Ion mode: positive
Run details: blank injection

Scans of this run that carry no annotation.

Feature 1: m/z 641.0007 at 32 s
640.9916	100
602.0251	58
415.9608	37
619.3231	35
478.9878	33
269.0095	30
266.0999	25
385.9140	22
542.9135	22
339.0743	20
617.9752	20
442.9050	19
352.9432	18
224.9045	17
404.9159	17
597.9719	17
603.0173	16
413.0121	15
490.5037	15
623.0256	15

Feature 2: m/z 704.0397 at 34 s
644.0153	100
645.0306	14
644.9899	11
602.0267	9
351.9583	8
327.0418	7
402.9700	7
270.0207	6
269.9965	6
424.9287	6
352.9515	5
553.0754	5
580.9852	5
456.7834	5
309.9481	5
602.0798	5
631.5365	5
228.9149	5
414.1561	5
592.8625	5
637.8524	5
181.0399	4
370.9056	4
383.0211	4
393.9719	4
582.0311	4
584.7656	4
603.0190	4

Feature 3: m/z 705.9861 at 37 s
644.0126	100
602.0208	12
645.0135	11
705.9857	11
536.3807	7
194.9483	6
640.4042	6
640.9940	6
645.0536	6
681.0072	6
382.9208	6
562.0074	6
643.9408	6
344.9786	5
147.9544	5
334.8286	5
269.0084	5
217.0342	4
304.9212	4
444.9090	4
518.0063	4
582.0357	4
267.1577	4
282.8781	4
346.1005	4
645.9229	4

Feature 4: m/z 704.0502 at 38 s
644.0113	100
645.0167	20
431.0484	11
614.2068	10
83.0615	9
128.9842	8
392.0252	8
572.9323	8
661.0275	8
580.4299	6
646.0148	6
577.0435	6
641.0083	6
647.0149	6
519.0267	5
539.4484	5
582.0205	5
603.0148	5
479.9909	5
512.9695	5
314.9509	5
584.9098	5
475.9247	4
398.8547	4
455.0115	4
469.0170	4
497.9907	4

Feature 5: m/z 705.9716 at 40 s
644.0103	100
645.0204	16
644.0873	6
408.0467	6
563.0112	5
317.0248	5
622.0666	5
622.0330	5
503.1581	5
428.9830	4
378.9172	4
384.0564	4

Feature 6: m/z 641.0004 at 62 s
641.0032	100
540.6438	28
630.0815	28
465.0751	27
478.9261	26
493.9918	26
427.8837	24
299.0205	22
602.0155	22
618.2084	22
371.9855	21
261.9381	20
385.9420	20
543.9133	20
550.9170	20
579.9460	20
602.0531	20
518.0062	19
419.4881	18
512.5660	18
276.9757	17
440.9537	17
530.5732	17
461.0086	17
513.9983	17
516.9987	17
582.0195	17
266.9326	16

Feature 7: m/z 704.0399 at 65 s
644.0083	100
645.0129	21
391.0442	7
189.0076	7
186.9524	5
393.9735	5
538.4438	5
645.9971	5
80.9492	5
570.9014	5
183.8737	5
267.0547	5
624.9771	5
680.0080	5
325.0646	5
398.0253	5
622.0002	5
643.8908	5
266.8609	4
641.1090	4
338.4142	4

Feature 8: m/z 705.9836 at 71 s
644.0142	100
645.0116	14
622.0250	11
705.9862	8
448.4360	7
646.0292	7
289.0081	6
439.9297	5
483.9565	5
342.8347	5
333.9442	5
434.9940	5
204.9669	4
502.8913	4
574.8314	4
622.9979	4
351.0079	4
395.1879	4
517.0281	4
360.9496	4

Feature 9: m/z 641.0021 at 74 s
641.0077	100
602.0239	31
135.0034	30
492.9355	27
545.0786	25
231.9583	25
532.7011	22
276.0138	19
392.9687	19
339.1632	18
626.9823	18
631.3815	18
210.9542	17
288.9578	16
606.9175	16
214.8794	16
393.9601	16
408.2630	16
519.8877	16
287.9525	13
623.0286	13

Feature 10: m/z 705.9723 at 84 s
644.0098	100
645.0112	10
705.9684	10
602.0073	9
524.9363	6
293.0377	5
605.1180	5
523.5107	5
613.0354	5
645.0580	4
218.9004	4

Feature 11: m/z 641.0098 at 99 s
641.0062	100
356.8872	30
567.0002	29
294.1766	28
392.9648	28
543.0203	28
236.9455	27
292.0332	27
271.9763	25
185.9476	24
304.9046	24
559.0728	24
518.4135	22
501.9619	21
621.9991	21
249.9951	20
602.0297	20
337.9285	19
572.0286	19
475.7731	18
368.1501	16
436.9011	16
638.9692	16

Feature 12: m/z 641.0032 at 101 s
641.0073	100
602.0332	36
499.9868	33
302.9687	31
125.9866	26
198.9594	25
274.9310	25
204.0077	24
310.1074	24
382.9501	22
577.9886	22
185.8233	20
401.0550	19
490.9948	18
548.9843	18
314.8976	17
510.9654	17
603.0533	17
228.9173	16
409.8581	16
462.9660	16
562.0814	16
460.9830	15
560.5574	15
563.0108	15
566.8718	15
530.0319	14
602.9970	14

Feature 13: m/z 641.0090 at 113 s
641.0031	100
339.0008	22
602.0277	21
558.0103	19
595.8977	19
366.9038	18
453.0646	18
321.9704	17
590.8783	17
167.0204	16
507.1130	16
450.5009	16
471.0095	16
543.0316	16
460.9795	15
579.0010	14
364.8523	14
482.1653	14
454.8076	13
556.5494	13
621.9834	13
416.4861	12
560.8914	12
391.1610	12
413.9578	12
521.9950	12
522.0267	12
622.0248	12

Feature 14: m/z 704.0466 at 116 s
644.0070	100
622.0284	17
645.0151	15
644.9800	12
523.2187	10
431.4785	9
360.0200	9
603.0170	9
437.4623	8
432.0729	7
392.8466	6
477.0276	6
298.9795	6
320.9835	6
479.4241	6
620.6539	6
430.8873	6
543.0222	6
346.0860	5
416.9865	5
568.9807	5
590.2873	5
602.3523	5
172.9007	5
388.9865	5
392.0024	5
447.8567	5
462.4857	5

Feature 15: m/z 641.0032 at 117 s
641.0062	100
602.0322	37
596.0390	25
478.9688	24
221.0288	22
455.1339	22
518.0015	22
288.8845	20
622.0060	20
481.0985	19
326.9077	19
445.2163	17
588.8846	17
193.0835	16
248.9840	16
398.0240	16
420.9717	16
492.0168	16
496.9571	16
500.0516	16
416.0389	15
471.9901	15
540.9678	15
622.0416	15
293.9555	13
353.7750	13
493.4200	13
605.0024	13

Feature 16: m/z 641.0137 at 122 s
602.0153	100
488.8966	84
482.9478	79
311.1339	77
417.9775	67
374.8704	60
468.0303	56
484.9633	56
498.0076	51
637.9822	51
267.0205	49
618.9748	49
459.9951	47
508.0799	44
526.9522	44
622.0217	44
392.9378	42
570.9954	42
604.8419	40
474.0138	37

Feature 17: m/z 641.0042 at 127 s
602.0236	100
329.0265	54
460.9629	54
346.9389	51
603.0365	51
310.0080	48
168.9477	43
466.0209	43
470.9695	43
519.0169	43
608.5135	43
160.9262	42
267.9387	42
501.8951	37
305.8638	35
491.9779	35
280.8967	34
512.4993	32
495.0121	31
561.9911	31
619.9552	31
309.9811	29
355.9503	29
416.4706	29
588.5329	29
245.9341	28
488.8963	28
599.9735	28

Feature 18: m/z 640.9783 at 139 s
461.4036	100
602.0296	100
233.0010	91
173.1411	88
489.4891	85
535.1215	76
610.9854	76
184.9612	73
332.9518	70
413.9209	70
478.9745	70
525.7510	70
271.0058	67
397.9193	67
478.1804	67
167.0631	64
191.0465	64
383.0161	64
311.9312	61
360.9857	61
599.9584	61
179.1148	58
268.9449	58
373.9654	58
484.0194	58
518.9747	58
265.1288	55
371.9449	55

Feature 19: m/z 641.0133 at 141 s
602.0206	100
275.9007	59
190.9608	50
365.0202	47
602.4397	45
252.9555	43
494.4060	43
324.0382	40
393.8418	40
502.0013	40
242.8406	38
407.9881	38
326.9297	36
397.0201	34
486.0002	31
583.2695	31
622.0311	31
597.0820	29
395.0551	28
435.8467	28

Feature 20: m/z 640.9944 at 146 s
602.0253	100
582.0218	67
597.0356	51
198.1254	46
311.9386	44
409.9503	44
411.4183	43
254.9772	40
469.1126	40
477.9223	38
224.1156	35
517.9504	35
250.9522	33
330.0191	33
499.8885	33
376.9922	32
603.0266	32
309.9680	30
406.0998	30
320.0124	29
633.0140	29
536.9381	27
391.0630	25
538.0107	25
562.0175	25
622.0023	25

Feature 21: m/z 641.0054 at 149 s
641.0025	100
228.9841	28
417.9170	23
354.9489	22
355.3028	21
260.9680	18
206.9793	17
312.0045	17
602.0008	17
572.5635	16
344.0253	15
453.1524	15
518.1085	15
561.8497	15
397.4838	14
520.9236	14
331.9765	13
344.9565	13
536.9221	13
623.0237	13
310.9643	13
364.2164	13
534.9512	13
559.8982	13
567.0153	13
423.9961	12
577.2827	12
220.9751	12

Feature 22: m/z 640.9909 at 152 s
640.9977	100
484.9456	22
551.4656	21
277.0358	18
214.0808	17
548.5046	16
206.9579	16
247.9625	16
329.9588	15
201.9143	14
393.9892	14
427.1360	13
450.9117	13
307.1960	13
536.3208	13
456.9716	12
378.1970	12
257.0086	11
542.4684	11
554.9579	11
561.9993	11
565.3288	11
534.8993	10
590.0518	10
593.6759	10
529.8209	10
464.0573	9
470.9854	9

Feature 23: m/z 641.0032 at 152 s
641.0013	100
602.0236	55
394.9534	28
255.9882	25
474.0101	22
155.0001	20
398.9119	20
347.9252	19
234.8690	18
510.8787	17
562.0457	17
457.5025	17
256.9192	16
370.9318	16
622.0294	16
317.2423	15
427.0647	15
256.9631	14
387.9528	14
518.0078	14
550.9277	14
229.9335	13
292.8290	13
311.1269	13
464.9039	13
356.9042	13
639.1274	13

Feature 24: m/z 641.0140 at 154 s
602.0215	100
538.0041	65
139.0868	53
185.9771	47
172.9742	42
230.9438	42
485.4915	39
536.9116	39
282.8496	35
595.9697	35
456.0057	34
479.1660	34
537.3174	34
300.1523	32
518.0032	31
562.0320	31
217.0133	29
307.8908	29
347.7979	29
518.1320	29
624.0439	29
517.9677	27
382.9458	26

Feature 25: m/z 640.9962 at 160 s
622.0245	100
602.0187	75
495.9312	51
534.9405	49
602.0865	47
452.9060	42
610.8121	41
546.9571	39
376.8283	38
194.9490	34
479.0668	34
285.8883	33
387.1385	33
416.8715	33
478.9218	33
597.1452	32
284.0595	29
415.1232	29
416.9561	29
450.9985	29
488.9898	29
194.9929	28
498.0234	28
530.8611	25
601.4729	25
227.9905	24
455.9782	24
500.0053	24

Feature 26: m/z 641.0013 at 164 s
641.0035	100
393.9782	22
602.0233	18
371.0199	18
414.2471	16
323.0407	15
275.9989	14
622.0331	14
521.8867	13
211.1281	12
260.1080	12
487.5197	12
359.1446	12
619.9654	12
335.0893	11
361.1214	11
206.9416	10
247.9338	10
371.9451	10
394.0904	10
181.0847	9
334.0527	9
416.9876	9
487.9819	9
513.0666	9
417.1127	8
395.0210	8
462.0142	8

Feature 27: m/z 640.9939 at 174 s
602.0328	100
641.0027	31
210.9179	25
622.0651	24
195.0681	23
336.9407	23
428.9796	22
260.9503	22
317.0414	22
639.3173	22
288.9664	20
209.0837	19
269.9361	19
409.0534	19
252.9062	18
552.4877	18
582.0211	18
286.0158	17
388.8962	17
444.8993	17
631.3651	17
294.0461	16
279.8771	16
603.0273	16
303.9355	15
352.9495	15
382.3274	15
400.9531	15

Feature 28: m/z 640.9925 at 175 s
602.0248	100
622.0249	63
361.0182	56
505.9268	51
487.0390	46
603.9553	45
187.0101	42
144.9658	41
297.9667	38
536.2988	38
478.9262	37
497.9887	35
288.9643	34
304.1284	34
319.9505	34
455.5318	34
514.1638	34
221.0816	30
339.1273	30
519.9929	30
442.1533	28
523.9950	28
554.1994	28
599.0317	28
600.9105	28
220.9368	27
243.9454	27
445.9480	27

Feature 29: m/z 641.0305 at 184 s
209.9925	100
374.4409	100
123.9938	82
329.3908	82
601.9997	79
615.9844	79
489.8627	76
603.0184	76
475.9357	71
465.9099	68
310.9579	66
602.0522	66
463.0025	63
467.5342	63
366.3768	61
391.9572	61
579.1788	61
181.0832	55
498.9101	55
625.1812	55
401.0292	53
619.9494	53
398.0096	50
318.8700	47
350.9051	47
217.1187	45
552.9167	45
134.9238	42

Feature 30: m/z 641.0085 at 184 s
328.9956	100
293.0154	70
539.9620	70
624.0129	70
385.9281	68
156.9606	60
574.3549	60
349.2081	58
396.3346	54
463.9296	54
232.1367	52
374.9721	52
637.3674	52
527.8642	50
602.0236	50
203.0401	48
518.7708	48
269.1498	46
325.0281	46
538.0136	46
546.1315	46
433.0839	44
496.9993	44
517.0588	44
545.2645	44
564.0018	44
601.7664	44
256.9706	42

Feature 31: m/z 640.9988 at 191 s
640.9895	100
333.9137	60
638.6149	56
289.9536	46
405.3811	43
550.9657	41
436.5149	39
602.0164	39
465.4465	37
267.1214	36
405.2572	34
312.9478	33
335.0113	33
550.2974	33
259.0936	31
391.0352	31
599.9582	31
229.9292	29
414.9754	27
569.9890	27
583.2883	27
268.2310	26
269.1361	26
446.0836	26
246.9343	24
333.7602	24
454.0218	23
555.2637	23

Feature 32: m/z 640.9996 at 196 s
641.0016	100
291.9392	33
458.9503	31
583.0330	31
528.0183	30
381.3660	29
560.5466	29
273.0584	26
349.9792	26
531.5757	26
285.0093	24
458.0880	24
470.9530	24
283.1227	23
472.5728	23
544.4916	23
459.9602	23
498.9377	23
529.1815	22
579.9781	22
602.0262	22
390.8633	21
530.4993	21
455.2509	20
518.9138	19
606.9464	19
314.8766	18
463.1461	18

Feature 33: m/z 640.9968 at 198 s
602.0254	100
402.9864	42
231.0088	38
455.5213	37
641.0018	37
193.0195	33
622.0222	33
212.9194	30
248.9842	29
517.9998	29
584.5746	29
162.9216	28
481.0641	25
192.9773	24
436.0555	24
410.8752	23
561.4661	23
232.9214	22
460.8907	22
508.0879	22
350.8314	21
247.0287	20
361.3641	20
160.8918	19
218.0274	19
258.8546	19
458.9756	19
489.0063	19

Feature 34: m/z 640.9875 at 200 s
602.0140	100
210.0226	75
279.9832	69
637.9778	63
385.8961	57
297.0761	55
481.1198	55
309.9574	51
493.0817	51
249.0482	49
397.4248	49
467.8713	49
441.9244	47
519.2054	47
354.1142	45
417.0944	45
450.8276	45
468.7939	45
545.9434	45
288.9795	41
444.0070	41
496.2617	41
635.5668	41
198.9536	39
484.9782	39
552.9195	39
582.0300	39
203.0588	37

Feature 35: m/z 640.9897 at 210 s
602.0204	100
640.9901	53
622.0609	36
461.0089	30
482.0081	25
120.9957	23
566.1039	23
390.9944	22
328.9742	21
247.0728	20
540.0148	19
562.0076	19
243.9889	18
281.0161	18
255.0205	17
360.0252	17
415.4268	17
274.9129	16
468.9476	16
488.8524	16
192.8934	15
400.7997	14
546.5013	14

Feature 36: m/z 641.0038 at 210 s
640.9998	100
637.8390	20
557.7628	19
366.0596	17
509.5327	17
639.2869	17
635.8423	15
460.0856	15
400.0405	14
477.9819	14
506.1425	14
207.9978	14
354.9491	13
554.9866	13
275.2019	12
309.9805	12
610.6818	12
162.9482	12
323.9072	12
551.0301	12
450.8986	11
524.9612	11
543.0350	10
235.1253	10
290.0343	10
551.6064	10
597.9601	10
463.2021	9

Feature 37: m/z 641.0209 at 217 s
253.9858	100
622.0377	95
206.9662	80
433.1089	78
602.1160	78
604.0255	76
634.7650	76
411.1669	71
309.1257	68
582.0247	66
180.9451	59
507.1005	56
535.1602	56
200.9740	54
637.9935	54
638.9667	54
232.0390	51
393.0117	49
602.0184	49
440.9153	46
496.5182	46
601.0649	46
541.8385	44
639.0822	41
444.9386	39
469.9724	39
475.9940	39

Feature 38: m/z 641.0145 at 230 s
555.1501	100
503.9008	83
188.9199	75
288.9362	75
377.4571	72
371.0818	69
471.9990	69
589.0626	69
283.1466	67
386.2014	67
270.9105	64
373.0208	64
385.9558	64
537.9862	64
265.1770	58
352.1659	58
508.0262	58
360.9860	56
523.9727	56
305.9223	53
628.0176	53
240.1011	50
327.0429	50
395.0466	50
548.0602	50
582.0232	50
598.9670	50
261.1359	47

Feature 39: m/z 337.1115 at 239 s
184.9962	100
183.9406	95
335.1794	88
275.0053	85
277.9863	80
279.9085	75
227.0276	70
279.1261	68
187.0294	62
151.0816	55
246.9832	55
301.0587	55
206.9983	53
146.9542	47
209.1937	47
219.2125	45
262.1220	43

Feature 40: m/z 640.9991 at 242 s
640.9996	100
502.6135	31
446.9168	27
115.9588	25
482.0300	22
347.9500	22
298.9564	20
464.8594	20
115.0365	19
484.0508	18
272.0803	17
291.9598	17
526.9934	17
389.0988	16
429.0055	16
483.0413	16
542.0131	16
307.0303	16
317.9787	15
211.0743	13
433.9939	13
506.7909	13
602.0276	13
171.0195	13
408.9591	13
418.4533	13
551.8762	13
598.0344	13

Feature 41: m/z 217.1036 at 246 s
217.1052	100
128.9868	17
146.9946	15
109.0615	12
199.0312	9
151.9443	8
183.1012	8
164.0434	8
171.0340	8
184.0669	8
158.9554	7
197.9828	6
144.9447	6
175.1415	6
195.0215	6

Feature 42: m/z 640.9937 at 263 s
640.9962	100
638.6146	39
602.0242	38
275.9054	32
497.9912	31
243.9389	29
359.0691	29
586.9892	29
123.9851	28
98.9859	27
205.0565	27
366.9750	27
554.5115	25
601.9341	25
276.0986	24
368.9947	22
203.0579	21
239.0285	21
261.1098	21
272.9490	21
539.0160	21
596.7997	21
273.1004	20
540.8018	20
211.9961	19
411.9829	19
474.0607	19
511.1152	18

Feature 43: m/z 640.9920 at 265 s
640.9838	100
602.0237	72
342.8752	46
231.1524	45
517.9904	42
203.0583	39
436.9891	38
523.0164	38
340.8907	37
469.0086	37
538.8154	35
218.9509	34
297.0462	34
463.1768	34
606.0869	34
128.0712	32
267.0964	32
498.2176	32
358.9827	31
379.9042	31
245.9010	30
248.9923	30
330.9758	30
576.9570	30
296.9368	28
364.8369	28
506.7929	28
579.3797	28

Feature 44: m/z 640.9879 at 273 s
640.9965	100
390.9082	72
304.9867	66
356.0120	60
549.4656	55
446.1982	51
557.3047	51
454.0413	49
455.9774	49
476.9539	49
602.9876	47
301.0161	45
639.0634	45
573.1047	42
381.0723	40
466.8728	40
208.8796	38
273.0340	38
323.9653	38
427.1388	38
464.1260	38
582.0554	38
456.8358	36
639.1790	36
588.9868	34
591.1252	34
324.9410	30
385.0638	30

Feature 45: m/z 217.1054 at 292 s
217.1063	100
185.0047	10
186.0250	10
175.0134	9
151.0049	9
174.9725	7
175.0892	7
166.0441	7
175.9645	7
200.1325	6
175.9041	6
80.9499	6
170.0933	6

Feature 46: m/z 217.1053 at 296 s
217.1042	100
166.0986	12
152.9760	9
183.1035	9
174.9557	8
157.9680	8
111.9715	7
141.9855	7
174.9914	5
192.9866	5

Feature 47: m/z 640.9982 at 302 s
640.9974	100
356.9844	59
553.5149	57
368.0676	52
411.2011	48
493.9178	48
468.2033	47
558.8409	47
243.9417	43
559.0695	41
543.5768	38
254.9639	36
304.1492	36
492.7895	36
555.5293	34
212.8822	33
237.1118	33
301.0167	33
351.9588	33
395.8722	33
332.9357	31
354.0949	31
364.0260	31
432.9691	31
468.9624	31
585.0373	31
416.8709	29
534.9840	29

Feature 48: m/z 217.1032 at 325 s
217.1043	100
174.9931	19
196.0520	12
193.0008	12
163.0882	9
199.0675	9
128.9845	8
84.9568	6
133.9287	6
167.0384	6
153.0902	6
169.9515	6
199.0180	6
159.0930	5
185.0333	5
163.1406	5

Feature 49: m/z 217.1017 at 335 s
217.1050	100
193.0015	15
97.0688	13
145.0171	12
108.0575	10
136.0575	10
133.9687	9
171.0127	9
194.9834	8
154.9403	8
115.9571	8
200.0804	7
193.9504	7
193.0354	6
215.0798	6
136.9535	6

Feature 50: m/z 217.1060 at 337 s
217.1045	100
152.0547	11
192.9966	11
152.0350	9
195.1325	8
195.0749	7
193.9679	7
194.0085	7
177.0076	6
191.1036	6
215.0215	6
162.9864	6
134.0347	6
175.1150	6
176.9912	5
151.9773	5

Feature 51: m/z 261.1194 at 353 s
83.0491	100
220.9960	94
183.0862	84
156.9327	68
84.9605	65
203.0103	61
237.0367	58
238.9279	52
